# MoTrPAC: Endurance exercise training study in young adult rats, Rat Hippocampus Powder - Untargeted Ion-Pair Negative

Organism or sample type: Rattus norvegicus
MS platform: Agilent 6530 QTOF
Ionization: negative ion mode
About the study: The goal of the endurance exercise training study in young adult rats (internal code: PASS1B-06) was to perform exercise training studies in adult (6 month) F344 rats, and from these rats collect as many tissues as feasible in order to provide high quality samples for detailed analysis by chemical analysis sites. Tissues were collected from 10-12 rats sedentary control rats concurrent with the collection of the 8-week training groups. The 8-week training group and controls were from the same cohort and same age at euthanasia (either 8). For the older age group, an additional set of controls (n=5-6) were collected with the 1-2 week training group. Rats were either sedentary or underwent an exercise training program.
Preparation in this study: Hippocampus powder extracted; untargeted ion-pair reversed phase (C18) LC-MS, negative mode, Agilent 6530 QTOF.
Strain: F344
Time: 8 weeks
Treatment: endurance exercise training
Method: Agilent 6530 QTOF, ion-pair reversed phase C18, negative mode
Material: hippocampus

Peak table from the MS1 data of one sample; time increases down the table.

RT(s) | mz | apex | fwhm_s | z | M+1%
403 | 656.975 | 3.6e3 | 9 | - | -
403 | 1185.036 | 3.1e3 | 6 | 1 | 34
403 | 1069.020 | 2.7e3 | 5 | - | -
403 | 1013.021 | 2.5e3 | 7 | 1 | 33
403 | 1119.002 | 2.3e3 | 8 | - | -
403 | 1179.019 | 2.3e3 | 6 | 1 | 39
403 | 844.954 | 2.2e3 | 8 | 1 | 23
403 | 1007.009 | 1.9e3 | 6 | - | -
403 | 650.956 | 1.9e3 | 7 | - | -
403 | 666.060 | 1.8e3 | 7 | - | -
403 | 1079.056 | 1.5e3 | 6 | - | -
403 | 1130.959 | 1.5e3 | 8 | - | -
403 | 1110.993 | 1.4e3 | 8 | - | -
403 | 1188.979 | 1.4e3 | 7 | - | -
403 | 994.984 | 1.3e3 | 7 | - | -
403 | 672.941 | 1.3e3 | 8 | - | -
403 | 1041.041 | 9.9e2 | 13 | - | -
404 | 1016.968 | 3.5e3 | 7 | 1 | 35
404 | 1038.949 | 2.9e3 | 8 | 1 | 32
404 | 1075.038 | 2.9e3 | 6 | - | -
404 | 440.994 | 2.3e3 | 7 | - | -
404 | 1194.995 | 2.2e3 | 7 | - | -
404 | 1001.002 | 2.0e3 | 6 | - | -
404 | 1051.949 | 1.8e3 | 13 | - | -
404 | 1104.987 | 1.6e3 | 9 | - | -
404 | 570.955 | 1.5e3 | 7 | - | -
404 | 936.962 | 1.3e3 | 5 | - | -
404 | 1108.978 | 1.2e3 | 6 | - | -
405 | 1022.985 | 4.1e3 | 7 | 1 | 24
405 | 634.993 | 3.8e3 | 8 | - | -
405 | 1112.988 | 3.4e3 | 7 | 1 | 37
405 | 552.984 | 3.4e3 | 9 | - | -
405 | 746.978 | 3.3e3 | 7 | - | -
405 | 472.063 | 3.2e3 | 8 | - | -
405 | 850.970 | 2.9e3 | 9 | - | -
405 | 946.991 | 1.8e3 | 7 | - | -
405 | 742.968 | 1.6e3 | 6 | - | -
405 | 1136.930 | 1.5e3 | 7 | - | -
405 | 1132.971 | 1.3e3 | 6 | - | -
405 | 570.281 | 1.2e3 | 6 | - | -
405 | 341.005 | 1.2e3 | 7 | - | -
405 | 914.981 | 9.9e2 | 8 | - | -
405 | 768.960 | 9.8e2 | 8 | - | -
406 | 940.975 | 2.3e3 | 8 | - | -
406 | 822.972 | 2.2e3 | 7 | - | -
406 | 948.949 | 2.0e3 | 8 | - | -
406 | 1134.970 | 1.5e3 | 7 | - | -
406 | 754.953 | 1.5e3 | 8 | - | -
406 | 574.967 | 1.4e3 | 7 | - | -
406 | 970.926 | 1.4e3 | 7 | - | -
406 | 866.934 | 1.4e3 | 6 | - | -
406 | 1120.965 | 1.3e3 | 7 | - | -
406 | 534.187 | 1.2e3 | 6 | - | -
406 | 1037.934 | 1.2e3 | 13 | - | -
406 | 664.994 | 9.9e2 | 7 | - | -
406 | 1119.998 | 9.7e2 | 7 | - | -
407 | 78.960 | 2.7e3 | 11 | - | -
407 | 1044.966 | 1.9e3 | 8 | 1 | 47
407 | 484.960 | 1.8e3 | 9 | - | -
407 | 386.985 | 1.7e3 | 7 | - | -
407 | 678.958 | 1.4e3 | 8 | - | -
407 | 672.187 | 1.2e3 | 5 | - | -
407 | 776.934 | 1.0e3 | 8 | - | -
408 | 482.102 | 1.7e3 | 7 | - | -
409 | 1039.098 | 3.2e3 | 3 | - | -
409 | 792.043 | 3.2e3 | 7 | - | -
409 | 1038.095 | 2.8e3 | 4 | - | -
409 | 760.101 | 2.6e3 | 4 | - | -
409 | 688.055 | 2.6e3 | 5 | - | -
409 | 770.062 | 2.6e3 | 4 | - | -
409 | 860.061 | 2.3e3 | 3 | - | -
409 | 982.021 | 2.1e3 | 37 | - | -
409 | 966.001 | 1.0e3 | 18 | - | -
409 | 350.040 | 9.6e2 | 4 | - | -
410 | 1173.164 | 4.0e3 | 4 | 1 | 84
410 | 1170.160 | 3.9e3 | 6 | 1 | 33
410 | 1099.128 | 3.2e3 | 4 | - | -
410 | 921.097 | 2.2e3 | 5 | - | -
410 | 534.011 | 2.0e3 | 9 | - | -
410 | 943.079 | 1.9e3 | 5 | - | -
410 | 588.088 | 1.9e3 | 5 | - | -
410 | 1024.135 | 1.7e3 | 6 | - | -
410 | 228.099 | 1.7e3 | 8 | - | -
410 | 679.108 | 1.7e3 | 7 | - | -
410 | 580.121 | 1.3e3 | 9 | - | -
410 | 863.077 | 1.2e3 | 9 | - | -
410 | 961.051 | 9.9e2 | 7 | - | -
411 | 1130.205 | 3.8e3 | 6 | - | -
411 | 755.102 | 3.6e3 | 14 | - | -
411 | 841.094 | 3.4e3 | 7 | 1 | 38
411 | 986.188 | 3.3e3 | 7 | 1 | 40
411 | 749.088 | 3.1e3 | 14 | 1 | 52
411 | 1000.144 | 2.9e3 | 12 | - | -
411 | 895.171 | 2.8e3 | 7 | 1 | 34
411 | 1103.751 | 2.4e3 | 4 | 2 | 87
411 | 1063.187 | 2.3e3 | 6 | 1 | 78
411 | 1153.199 | 2.2e3 | 8 | 1 | 69
411 | 739.040 | 1.9e3 | 8 | - | -
411 | 128.036 | 1.9e3 | 10 | - | -
411 | 1092.256 | 1.8e3 | 6 | 2 | 96
411 | 1084.166 | 1.7e3 | 7 | - | -
411 | 1148.177 | 1.7e3 | 5 | - | -
411 | 1171.166 | 1.6e3 | 7 | - | -
411 | 325.992 | 1.4e3 | 11 | - | -
411 | 1067.221 | 1.4e3 | 6 | - | -
411 | 324.088 | 1.3e3 | 11 | - | -
411 | 738.042 | 1.1e3 | 10 | - | -
411 | 361.996 | 9.8e2 | 11 | - | -
412 | 1122.773 | 2.8e3 | 7 | 2 | 99
412 | 1181.771 | 2.0e3 | 7 | 2 | 77
412 | 1190.252 | 1.8e3 | 8 | 2 | 88
412 | 920.244 | 1.8e3 | 5 | - | -
412 | 1178.768 | 1.5e3 | 7 | 2 | 100
412 | 1056.173 | 1.5e3 | 8 | - | -
412 | 1095.767 | 1.2e3 | 6 | - | -
412 | 1192.145 | 1.0e3 | 14 | - | -
413 | 1114.240 | 3.5e3 | 9 | 1 | 56
413 | 1040.205 | 3.0e3 | 7 | 1 | 61
413 | 1037.199 | 2.9e3 | 11 | 1 | 45
413 | 143.047 | 2.7e3 | 9 | - | -
413 | 288.067 | 2.1e3 | 7 | - | -
413 | 129.020 | 2.1e3 | 5 | - | -
413 | 1084.774 | 2.1e3 | 7 | 2 | 127
413 | 1134.265 | 2.0e3 | 4 | 2 | 74
413 | 741.040 | 1.9e3 | 6 | - | -
413 | 667.080 | 1.7e3 | 7 | - | -
413 | 520.093 | 1.6e3 | 5 | - | -
413 | 666.074 | 1.4e3 | 9 | - | -
413 | 1066.228 | 1.2e3 | 4 | - | -
413 | 1132.205 | 1.1e3 | 10 | - | -
414 | 998.146 | 4.0e3 | 11 | - | -
414 | 406.002 | 3.6e3 | 12 | 1 | 26
414 | 1096.125 | 1.3e3 | 11 | - | -
414 | 711.138 | 1.3e3 | 6 | - | -
414 | 254.078 | 1.2e3 | 14 | - | -
414 | 405.054 | 9.3e2 | 7 | - | -
415 | 612.065 | 3.7e3 | 9 | - | -
415 | 730.112 | 2.9e3 | 14 | - | -
415 | 1054.217 | 2.0e3 | 6 | 1 | 85
415 | 1140.769 | 2.0e3 | 4 | - | -
415 | 732.026 | 1.3e3 | 10 | - | -
415 | 667.128 | 1.2e3 | 11 | - | -
415 | 1142.264 | 1.0e3 | 6 | - | -
415 | 786.086 | 1.0e3 | 12 | - | -
416 | 1070.183 | 2.6e3 | 7 | 1 | 40
416 | 448.113 | 2.4e3 | 7 | - | -
416 | 875.092 | 2.4e3 | 8 | - | -
416 | 957.097 | 2.1e3 | 10 | - | -
416 | 936.198 | 2.0e3 | 12 | 1 | 55
416 | 1188.191 | 1.9e3 | 9 | - | -
416 | 1078.183 | 1.9e3 | 8 | - | -
416 | 621.147 | 1.9e3 | 10 | - | -
416 | 473.990 | 1.7e3 | 8 | - | -
416 | 314.065 | 1.5e3 | 7 | - | -
416 | 304.980 | 1.5e3 | 11 | - | -
416 | 740.035 | 1.5e3 | 9 | - | -
416 | 508.101 | 1.2e3 | 14 | - | -
416 | 338.068 | 1.0e3 | 9 | - | -
416 | 1110.139 | 9.6e2 | 7 | - | -
416 | 1134.121 | 9.3e2 | 9 | - | -
417 | 1092.167 | 2.9e3 | 9 | 1 | 46
417 | 979.085 | 2.0e3 | 11 | - | -
417 | 1075.108 | 1.8e3 | 9 | - | -
417 | 300.048 | 1.8e3 | 11 | - | -
417 | 1099.175 | 1.6e3 | 10 | 1 | 72
417 | 643.129 | 1.3e3 | 5 | - | -
418 | 552.043 | 4.0e3 | 9 | - | -
418 | 1031.989 | 3.7e3 | 12 | 1 | 30
418 | 785.085 | 2.8e3 | 9 | - | -
418 | 456.018 | 2.8e3 | 12 | - | -
418 | 629.115 | 2.1e3 | 12 | - | -
418 | 753.182 | 2.0e3 | 9 | - | -
418 | 1114.148 | 1.6e3 | 11 | - | -
418 | 935.113 | 1.6e3 | 9 | - | -
418 | 1059.172 | 1.5e3 | 13 | 1 | 59
418 | 628.031 | 1.5e3 | 10 | - | -
418 | 316.098 | 1.4e3 | 9 | - | -
418 | 801.129 | 1.3e3 | 7 | - | -
418 | 915.048 | 1.3e3 | 7 | - | -
418 | 1091.074 | 1.2e3 | 4 | - | -
418 | 861.075 | 1.1e3 | 8 | - | -
418 | 874.000 | 1.1e3 | 8 | - | -
418 | 416.973 | 1.1e3 | 8 | - | -
418 | 360.088 | 1.1e3 | 6 | - | -
419 | 903.093 | 2.7e3 | 10 | 1 | 51
419 | 1015.089 | 2.5e3 | 8 | 1 | 48
419 | 634.047 | 2.4e3 | 8 | - | -
419 | 244.961 | 2.1e3 | 9 | - | -
419 | 819.995 | 2.0e3 | 8 | - | -
419 | 356.951 | 1.8e3 | 6 | - | -
419 | 963.112 | 1.8e3 | 12 | - | -
419 | 813.976 | 1.6e3 | 8 | - | -
419 | 420.069 | 1.5e3 | 6 | - | -
419 | 919.058 | 1.5e3 | 8 | - | -
419 | 330.061 | 1.4e3 | 12 | - | -
419 | 490.930 | 1.3e3 | 9 | - | -
419 | 1113.060 | 1.3e3 | 8 | - | -
419 | 791.988 | 1.3e3 | 8 | - | -
419 | 940.023 | 1.2e3 | 4 | - | -
419 | 805.139 | 1.1e3 | 13 | - | -
419 | 947.950 | 1.0e3 | 7 | - | -
419 | 475.983 | 1.0e3 | 9 | - | -
419 | 958.097 | 9.9e2 | 7 | - | -
419 | 1193.155 | 9.3e2 | 4 | - | -
420 | 446.097 | 3.2e3 | 9 | - | -
420 | 1098.182 | 2.8e3 | 11 | - | -
420 | 865.162 | 2.6e3 | 6 | 1 | 38
420 | 672.002 | 2.5e3 | 10 | - | -
420 | 110.986 | 2.2e3 | 18 | - | -
420 | 680.001 | 2.2e3 | 10 | - | -
420 | 746.039 | 2.1e3 | 11 | - | -
420 | 701.984 | 1.9e3 | 10 | - | -
420 | 880.016 | 1.7e3 | 7 | - | -
420 | 378.936 | 1.6e3 | 10 | - | -
420 | 178.885 | 1.5e3 | 25 | - | -
420 | 868.096 | 1.5e3 | 10 | - | -
420 | 1132.125 | 1.4e3 | 8 | - | -
420 | 498.057 | 1.2e3 | 13 | - | -
420 | 995.054 | 1.2e3 | 11 | - | -
420 | 484.911 | 1.2e3 | 8 | - | -
420 | 807.064 | 1.1e3 | 9 | - | -
420 | 719.956 | 1.1e3 | 10 | - | -
420 | 1133.113 | 1.0e3 | 8 | - | -
420 | 304.983 | 1.0e3 | 10 | - | -
420 | 486.048 | 1.0e3 | 10 | - | -
420 | 650.015 | 9.4e2 | 10 | - | -
421 | 1001.067 | 2.7e3 | 8 | - | -
421 | 791.099 | 2.5e3 | 9 | - | -
421 | 589.993 | 2.3e3 | 9 | - | -
421 | 805.979 | 2.0e3 | 9 | - | -
421 | 1031.052 | 1.9e3 | 7 | - | -
421 | 708.002 | 1.9e3 | 10 | - | -
421 | 1129.025 | 1.7e3 | 7 | - | -
421 | 804.046 | 1.7e3 | 7 | - | -
421 | 1143.040 | 1.7e3 | 8 | - | -
421 | 889.076 | 1.5e3 | 9 | - | -
421 | 596.009 | 1.5e3 | 11 | - | -
421 | 799.958 | 1.5e3 | 8 | - | -
421 | 869.087 | 1.4e3 | 7 | - | -
421 | 596.902 | 1.4e3 | 8 | - | -
421 | 1149.067 | 1.3e3 | 7 | - | -
421 | 665.985 | 1.2e3 | 10 | - | -
421 | 611.145 | 1.2e3 | 26 | - | -
421 | 768.030 | 1.2e3 | 7 | - | -
421 | 917.974 | 1.2e3 | 6 | - | -
421 | 1135.046 | 1.1e3 | 6 | - | -
421 | 624.904 | 1.0e3 | 7 | - | -
421 | 731.117 | 1.0e3 | 15 | - | -
421 | 1014.002 | 9.8e2 | 16 | - | -
421 | 783.997 | 9.6e2 | 9 | - | -
421 | 1021.119 | 9.6e2 | 6 | - | -
421 | 939.023 | 9.4e2 | 7 | - | -
421 | 953.977 | 9.3e2 | 10 | - | -
422 | 887.142 | 2.1e3 | 6 | - | -
422 | 883.062 | 1.8e3 | 7 | - | -
422 | 933.939 | 1.6e3 | 7 | - | -
422 | 1037.073 | 1.5e3 | 9 | - | -
422 | 937.026 | 1.4e3 | 10 | - | -
422 | 607.966 | 1.4e3 | 11 | - | -
422 | 341.006 | 1.4e3 | 11 | - | -
422 | 835.960 | 1.1e3 | 8 | - | -
422 | 925.085 | 1.0e3 | 5 | - | -
422 | 1119.095 | 9.9e2 | 6 | - | -
422 | 1041.046 | 9.3e2 | 28 | - | -
423 | 550.112 | 3.2e3 | 5 | - | -
423 | 692.052 | 1.9e3 | 7 | - | -
423 | 560.011 | 1.4e3 | 9 | - | -
423 | 841.980 | 1.2e3 | 5 | - | -
423 | 790.027 | 1.1e3 | 8 | - | -
423 | 723.969 | 9.8e2 | 6 | - | -
424 | 210.911 | 2.1e3 | 17 | - | -
424 | 410.061 | 1.3e3 | 10 | - | -
424 | 362.986 | 1.1e3 | 11 | - | -
424 | 572.092 | 1.1e3 | 5 | - | -
424 | 693.986 | 1.0e3 | 7 | - | -
425 | 1037.934 | 1.5e3 | 9 | - | -
425 | 512.912 | 1.1e3 | 7 | - | -
425 | 1035.995 | 1.0e3 | 8 | - | -
427 | 672.260 | 1.9e3 | 7 | - | -
427 | 496.960 | 1.2e3 | 9 | - | -
427 | 686.158 | 1.0e3 | 13 | - | -
428 | 347.103 | 3.6e3 | 5 | - | -
428 | 894.050 | 2.9e3 | 10 | - | -
428 | 991.163 | 2.3e3 | 4 | 1 | 34
428 | 916.033 | 1.9e3 | 7 | - | -
428 | 1032.190 | 1.7e3 | 4 | - | -
428 | 459.030 | 1.6e3 | 5 | - | -
428 | 372.957 | 1.1e3 | 6 | - | -
428 | 983.993 | 1.1e3 | 18 | - | -
429 | 1010.211 | 3.7e3 | 6 | - | -
429 | 906.134 | 3.5e3 | 8 | 1 | 28
429 | 914.101 | 2.9e3 | 6 | 1 | 41
429 | 328.937 | 2.7e3 | 8 | - | -
429 | 930.052 | 2.1e3 | 6 | - | -
429 | 818.059 | 1.9e3 | 9 | - | -
429 | 856.098 | 1.6e3 | 12 | - | -
429 | 319.044 | 1.0e3 | 8 | - | -
429 | 674.034 | 9.5e2 | 7 | - | -
430 | 468.130 | 2.5e3 | 10 | 1 | 32
430 | 652.045 | 2.3e3 | 7 | 1 | 30
430 | 908.071 | 2.2e3 | 6 | 1 | 37
430 | 832.102 | 1.6e3 | 5 | - | -
430 | 178.018 | 1.3e3 | 10 | - | -
430 | 222.979 | 1.3e3 | 10 | - | -
431 | 820.088 | 1.8e3 | 10 | - | -
431 | 954.615 | 1.8e3 | 10 | - | -
431 | 612.069 | 1.6e3 | 7 | - | -
431 | 601.579 | 1.5e3 | 7 | - | -
431 | 1131.236 | 1.1e3 | 7 | - | -
432 | 576.030 | 3.8e3 | 9 | 1 | 23
432 | 638.025 | 3.5e3 | 10 | 1 | 21
432 | 1012.627 | 2.4e3 | 8 | 2 | 92
432 | 1131.612 | 1.3e3 | 7 | - | -
432 | 895.052 | 1.3e3 | 8 | - | -
432 | 408.012 | 1.2e3 | 6 | - | -
432 | 864.125 | 1.2e3 | 7 | - | -
432 | 1071.632 | 1.1e3 | 8 | 2 | 89
432 | 1024.117 | 1.0e3 | 6 | - | -
432 | 655.995 | 9.2e2 | 10 | - | -
433 | 698.078 | 3.9e3 | 9 | - | -
433 | 982.151 | 2.5e3 | 9 | 1 | 42
433 | 700.076 | 1.5e3 | 11 | - | -
433 | 809.152 | 1.5e3 | 11 | - | -
433 | 812.042 | 1.3e3 | 11 | - | -
433 | 943.622 | 1.2e3 | 6 | - | -
433 | 778.039 | 1.1e3 | 8 | - | -
433 | 777.100 | 1.1e3 | 9 | - | -
434 | 952.139 | 3.1e3 | 8 | - | -
434 | 1015.638 | 2.7e3 | 10 | 2 | 90
434 | 1064.626 | 1.8e3 | 8 | 2 | 115
434 | 902.088 | 1.1e3 | 11 | - | -
434 | 666.110 | 1.0e3 | 6 | - | -
434 | 965.603 | 1.0e3 | 6 | - | -
435 | 720.052 | 3.5e3 | 12 | 1 | 42
435 | 196.029 | 2.6e3 | 8 | - | -
435 | 601.078 | 2.4e3 | 8 | - | -
435 | 826.104 | 1.4e3 | 9 | - | -
435 | 674.337 | 1.3e3 | 5 | - | -
435 | 955.112 | 1.2e3 | 11 | - | -
435 | 880.038 | 1.2e3 | 15 | - | -
435 | 766.086 | 1.2e3 | 13 | - | -
435 | 802.021 | 1.2e3 | 15 | - | -
435 | 1023.621 | 1.1e3 | 9 | - | -
435 | 1087.136 | 1.0e3 | 11 | - | -
435 | 842.070 | 1.0e3 | 9 | - | -
435 | 798.025 | 1.0e3 | 10 | - | -
435 | 119.948 | 9.4e2 | 14 | - | -
436 | 747.081 | 3.4e3 | 13 | 1 | 33
436 | 289.032 | 1.9e3 | 11 | - | -
436 | 612.080 | 1.6e3 | 9 | - | -
436 | 603.049 | 1.5e3 | 11 | - | -
436 | 699.082 | 1.1e3 | 10 | - | -
437 | 726.041 | 2.3e3 | 11 | - | -
437 | 508.109 | 1.6e3 | 5 | - | -
437 | 953.143 | 1.5e3 | 7 | - | -
437 | 1155.179 | 1.1e3 | 4 | - | -
437 | 1141.107 | 1.1e3 | 13 | - | -
438 | 322.046 | 3.6e3 | 10 | 1 | 17
438 | 1105.107 | 2.1e3 | 8 | 1 | 49
438 | 1029.116 | 1.8e3 | 10 | 1 | 47
438 | 1127.092 | 1.7e3 | 9 | 1 | 51
438 | 1023.099 | 1.6e3 | 10 | 1 | 67
438 | 404.048 | 1.1e3 | 9 | - | -
438 | 1078.084 | 1.0e3 | 9 | - | -
438 | 1020.177 | 9.3e2 | 7 | - | -
439 | 645.096 | 3.9e3 | 8 | 1 | 37
439 | 96.970 | 2.6e3 | 11 | - | -
439 | 1064.071 | 2.0e3 | 8 | 1 | 49
439 | 566.106 | 1.9e3 | 9 | - | -
439 | 960.082 | 1.5e3 | 9 | 1 | 49
439 | 1042.085 | 1.3e3 | 11 | 1 | 51
439 | 549.062 | 1.3e3 | 11 | - | -
439 | 667.077 | 1.2e3 | 8 | - | -
439 | 905.123 | 1.1e3 | 6 | - | -
439 | 1108.114 | 1.0e3 | 15 | - | -
440 | 604.055 | 4.0e3 | 6 | 1 | 25
440 | 966.096 | 2.6e3 | 8 | 1 | 41
440 | 358.947 | 2.0e3 | 9 | - | -
440 | 886.065 | 1.4e3 | 9 | - | -
440 | 502.015 | 1.1e3 | 11 | - | -
440 | 927.107 | 1.0e3 | 4 | - | -
440 | 115.921 | 1.0e3 | 11 | - | -
440 | 1182.162 | 1.0e3 | 6 | - | -
440 | 974.120 | 1.0e3 | 10 | - | -
441 | 984.000 | 1.6e3 | 12 | - | -
441 | 864.085 | 1.1e3 | 5 | - | -
442 | 426.028 | 1.0e3 | 13 | - | -
443 | 173.010 | 1.6e3 | 10 | - | -
443 | 145.014 | 1.1e3 | 4 | - | -
443 | 603.000 | 1.0e3 | 9 | - | -
443 | 580.987 | 9.9e2 | 29 | - | -
443 | 772.096 | 9.6e2 | 11 | - | -
444 | 587.000 | 1.0e3 | 8 | - | -
445 | 59.015 | 1.5e3 | 37 | - | -
446 | 217.003 | 9.5e2 | 26 | - | -
447 | 914.101 | 1.4e3 | 10 | - | -
447 | 700.117 | 1.3e3 | 8 | - | -
447 | 608.994 | 9.9e2 | 5 | - | -
448 | 892.121 | 1.5e3 | 6 | - | -
448 | 536.095 | 9.8e2 | 5 | - | -
